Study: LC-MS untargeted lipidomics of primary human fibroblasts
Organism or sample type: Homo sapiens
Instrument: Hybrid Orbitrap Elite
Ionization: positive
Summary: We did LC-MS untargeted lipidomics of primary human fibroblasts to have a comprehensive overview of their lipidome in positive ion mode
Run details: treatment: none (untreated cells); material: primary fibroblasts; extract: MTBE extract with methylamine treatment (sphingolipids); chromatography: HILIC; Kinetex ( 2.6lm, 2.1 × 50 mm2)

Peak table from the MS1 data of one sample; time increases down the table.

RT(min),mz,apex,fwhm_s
1.68,284.331,5.8e3,30
1.68,383.279,5.5e3,12
1.68,614.484,5.4e3,23
1.68,283.175,5.0e3,6
1.68,327.264,4.7e3,7
1.69,322.285,2.8e4,8
1.69,242.187,2.1e4,5
1.69,297.217,1.2e4,7
1.69,536.442,1.0e4,7
1.69,437.346,9.9e3,18
1.69,474.342,9.2e3,13
1.69,337.249,7.5e3,30
1.69,451.363,7.4e3,4
1.69,228.232,5.1e3,10
1.71,654.505,1.4e4,5
1.71,224.186,1.3e4,6
1.71,329.255,9.8e3,7
1.71,379.270,7.8e3,9
1.71,228.160,7.1e3,11
1.71,291.243,6.5e3,20
1.71,244.206,5.8e3,9
1.71,274.202,5.6e3,4
1.71,542.369,4.7e3,8
1.72,310.285,1.8e4,16
1.72,354.300,8.9e3,12
1.72,417.377,6.7e3,5
1.72,370.315,6.1e3,7
1.72,235.169,5.7e3,8
1.73,423.332,2.7e4,5
1.73,286.958,1.1e4,29
1.73,452.394,9.5e3,26
1.73,554.405,6.6e3,7
1.73,363.172,6.5e3,24
1.73,333.000,5.7e3,9
1.73,649.501,5.0e3,7
1.73,523.430,4.7e3,5
1.73,1146.330,4.5e3,17
1.75,225.160,2.1e4,5
1.75,303.228,1.3e4,7
1.75,206.242,1.3e4,15
1.75,461.287,1.0e4,4
1.75,640.490,6.9e3,4
1.75,214.180,6.9e3,19
1.75,359.291,5.6e3,13
1.76,209.139,2.5e4,6
1.76,344.243,1.7e4,6
1.76,234.222,1.6e4,35
1.76,273.217,1.5e4,6
1.76,426.343,1.3e4,4
1.76,592.373,9.2e3,3
1.76,381.286,8.7e3,7
1.76,264.171,8.5e3,5
1.76,304.260,8.5e3,6
1.76,356.192,7.6e3,33
1.76,295.238,7.4e3,14
1.76,313.249,7.4e3,4
1.76,318.275,6.6e3,7
1.76,650.547,5.9e3,3
1.76,290.284,5.1e3,4
1.77,224.105,1.9e4,4
1.77,522.426,1.3e4,10
1.77,876.802,7.8e3,12
1.77,256.264,7.6e3,10
1.77,389.301,6.4e3,6
1.77,710.519,4.9e3,15
1.77,538.162,4.9e3,8
1.77,820.740,4.5e3,7
1.79,458.420,2.8e4,11
1.79,884.740,2.2e4,6
1.79,217.107,1.5e4,23
1.79,205.086,7.0e3,45
1.79,296.243,5.8e3,7
1.79,343.259,5.2e3,6
1.80,315.239,3.0e4,6
1.80,368.291,1.2e4,11
1.80,546.400,9.9e3,9
1.80,452.348,6.9e3,3
1.80,277.228,6.8e3,9
1.80,276.228,5.4e3,3
1.80,373.351,5.0e3,10
1.82,289.212,2.4e4,5
1.82,223.142,8.1e3,6
1.82,393.291,7.9e3,25
1.82,306.262,6.0e3,22
1.82,544.421,6.0e3,13
1.82,237.170,5.4e3,8
1.83,281.223,2.9e4,5
1.83,299.233,2.1e4,4
1.83,234.134,5.3e3,7
1.84,761.514,2.3e4,4
1.84,489.343,1.5e4,7
1.84,537.165,1.2e4,34
1.84,377.218,1.2e4,5
1.84,517.375,1.1e4,6
1.84,664.457,9.7e3,81
1.84,459.424,8.6e3,10
1.84,344.035,5.8e3,7
1.84,312.265,5.2e3,5
1.84,261.149,5.1e3,28
1.84,574.395,5.1e3,17
